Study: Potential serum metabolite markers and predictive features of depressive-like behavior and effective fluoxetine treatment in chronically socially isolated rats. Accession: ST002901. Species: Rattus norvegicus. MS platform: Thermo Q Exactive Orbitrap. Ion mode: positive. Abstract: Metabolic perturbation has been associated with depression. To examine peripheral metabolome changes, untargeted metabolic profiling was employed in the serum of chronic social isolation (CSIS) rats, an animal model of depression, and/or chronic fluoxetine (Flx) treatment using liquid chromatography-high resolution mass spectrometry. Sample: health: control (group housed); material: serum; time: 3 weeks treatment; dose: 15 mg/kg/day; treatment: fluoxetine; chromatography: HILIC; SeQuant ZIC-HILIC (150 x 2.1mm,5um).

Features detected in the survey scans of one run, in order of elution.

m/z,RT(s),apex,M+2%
212.1486,86,4.1e5,-
158.1172,86,4.0e5,-
168.1226,86,3.3e5,-
64.0158,86,3.1e5,-
162.0909,86,2.9e5,-
563.2633,86,2.4e5,-
214.1069,86,1.7e5,-
251.1846,86,1.6e5,-
300.1794,86,7.8e4,-
384.3457,86,5.8e4,-
144.9818,90,1.5e6,44
297.1436,90,1.5e6,-
235.1071,90,1.2e6,-
120.0441,90,7.3e5,-
226.1431,90,5.6e5,-
284.3302,90,1.3e5,-
84.0660,90,6.1e4,-
343.3388,90,5.4e4,-
103.9549,90,4.8e4,-
290.1587,90,2.7e4,-
294.2265,90,2.6e4,-
124.0390,93,1.4e6,-
60.0445,93,1.1e6,-
146.0808,93,1.1e6,-
158.0808,93,1.1e6,-
101.0788,93,8.5e5,-
89.0707,93,7.9e5,-
160.0964,93,7.4e5,-
186.1119,93,6.7e5,-
194.0807,93,6.6e5,-
119.0602,93,5.4e5,-
172.0963,93,4.7e5,-
164.0702,93,4.1e5,-
212.1275,93,4.0e5,-
198.1120,93,4.0e5,-
144.1016,93,3.7e5,-
152.0702,93,3.6e5,-
141.1019,93,3.4e5,-
128.0703,93,3.1e5,-
261.1225,93,2.9e5,-
142.0859,93,2.8e5,-
244.1172,93,2.7e5,-
125.0706,93,2.7e5,-
155.0811,93,2.7e5,-
124.0754,93,2.6e5,-
183.1124,93,2.6e5,-
125.0958,93,2.3e5,-
181.0966,93,2.3e5,-
197.0917,93,2.3e5,-
211.1073,93,2.2e5,-
101.0707,93,2.2e5,-
255.1118,93,2.0e5,-
188.0912,93,1.9e5,-
176.0372,93,1.9e5,-
251.1380,93,1.8e5,-
140.0702,93,1.7e5,-
367.2103,93,1.7e5,-
206.1169,93,1.7e5,-
168.0651,93,1.6e5,-
143.0812,93,1.6e5,-
112.0755,93,1.6e5,-
167.0810,93,1.5e5,-
274.1638,93,1.5e5,-
156.1014,93,1.5e5,-
130.0496,93,1.5e5,-
80.0494,93,1.5e5,-
216.1224,93,1.4e5,-
205.0967,93,1.3e5,-
136.0754,93,1.2e5,-
70.0651,93,1.1e5,-
190.1070,93,1.0e5,-
258.1327,93,9.6e4,-
191.0809,93,9.2e4,-
163.0862,93,7.3e4,-
82.0525,93,6.7e4,-
79.0414,93,6.1e4,-
260.1484,93,5.8e4,-
247.1070,96,1.3e6,-
132.0652,96,1.2e6,-
160.0753,96,9.8e5,-
245.0913,96,8.0e5,-
213.1228,96,6.1e5,-
141.0655,96,4.9e5,-
169.0967,96,4.8e5,-
170.0807,96,4.2e5,-
188.0701,96,3.6e5,-
201.1017,96,3.1e5,-
110.0598,96,2.6e5,-
301.1174,96,2.1e5,-
114.0547,96,1.6e5,-
208.1326,96,1.5e5,-
144.0652,96,1.4e5,-
182.0808,96,1.1e5,-
124.0998,96,3.8e4,-
328.3199,96,3.3e4,-
304.1743,96,3.1e4,-
128.1067,99,3.5e5,-
225.1227,99,3.3e5,-
177.1017,99,2.8e5,-
189.0940,99,2.7e5,-
174.1120,99,1.9e5,-
76.0392,99,1.9e5,-
232.1173,99,8.6e4,-
299.1589,99,6.7e4,-
83.0403,99,5.6e4,-
122.0598,99,5.1e4,-
104.0703,103,7.0e5,-
283.1276,103,3.0e5,-
246.1326,103,2.6e5,-
151.0862,103,2.4e5,-
601.2637,103,2.1e5,-
195.1123,103,1.4e5,-
135.0912,103,9.0e4,-
144.9818,106,1.3e6,-
202.1067,106,9.6e5,-
184.0962,106,7.3e5,-
96.0440,106,2.8e5,-
171.1123,106,2.0e5,-
299.1377,106,1.7e5,-
149.1070,106,1.6e5,-
187.1435,106,1.3e5,-
368.3511,106,5.8e4,-
84.0572,109,7.8e5,-
205.1329,109,7.4e5,-
83.0578,109,6.6e5,-
269.0943,109,4.3e5,-
108.0679,109,4.1e5,-
178.0626,109,3.4e5,-
178.0889,109,2.8e5,-
135.0549,109,2.1e5,-
285.1433,109,1.8e5,-
133.0756,109,1.4e5,-
121.0757,109,9.6e4,-
264.1141,109,8.9e4,-
83.0520,109,8.7e4,-
207.1486,109,7.0e4,-
132.0553,109,5.7e4,-
241.0990,109,4.1e4,-
476.3050,112,1.2e6,-
83.0675,112,7.5e4,-
564.3573,112,3.5e4,-
130.0648,116,1.5e6,-
127.0499,116,4.6e5,-
102.0547,116,2.3e5,-
139.1187,116,8.6e4,-
225.0808,122,1.6e6,-
221.1098,122,6.7e5,-
245.0907,122,5.3e5,-
64.0158,122,5.2e5,-
227.0776,122,4.9e5,-
125.1070,122,4.7e5,-
143.0852,122,4.4e5,-
224.0619,122,3.6e5,-
125.0100,122,2.8e5,-
182.0361,122,2.6e5,-
130.0774,122,2.4e5,-
143.1176,122,1.9e5,-
155.0808,122,1.8e5,-
180.1012,122,1.8e5,-
179.0696,122,1.8e5,-
167.0384,122,1.5e5,-
207.0418,122,1.5e5,-
179.0436,122,1.5e5,-
137.0143,122,1.4e5,-
101.0374,122,1.4e5,-
141.0694,122,1.1e5,-
115.0506,122,9.3e4,-
127.0534,122,8.4e4,-
125.0082,122,7.9e4,-
127.0072,122,7.9e4,-
106.0523,122,7.1e4,-
67.0535,122,6.4e4,-
63.0222,122,5.4e4,-
165.0461,126,1.6e6,-
128.0617,126,1.2e6,-
151.0305,126,1.1e6,32
104.1067,126,1.1e6,-
520.3314,126,9.5e5,-
153.0694,126,8.4e5,-
248.0829,126,8.4e5,30
129.0695,126,7.6e5,-
141.0098,126,7.5e5,28
140.0258,126,7.4e5,-
115.0538,126,7.1e5,-
138.9942,126,7.0e5,-
60.0445,126,6.3e5,-
154.0773,126,5.5e5,-
164.0736,126,3.9e5,-
116.0615,126,3.8e5,-
225.0746,126,3.7e5,-
226.0651,126,3.7e5,-
144.0930,126,3.6e5,-
177.0461,126,3.4e5,-
142.0229,126,2.3e5,-
140.9911,126,2.2e5,-
102.0659,126,2.1e5,-
209.0434,126,2.0e5,-
226.0618,126,1.8e5,-
167.0732,126,1.7e5,-
114.0102,126,1.7e5,-
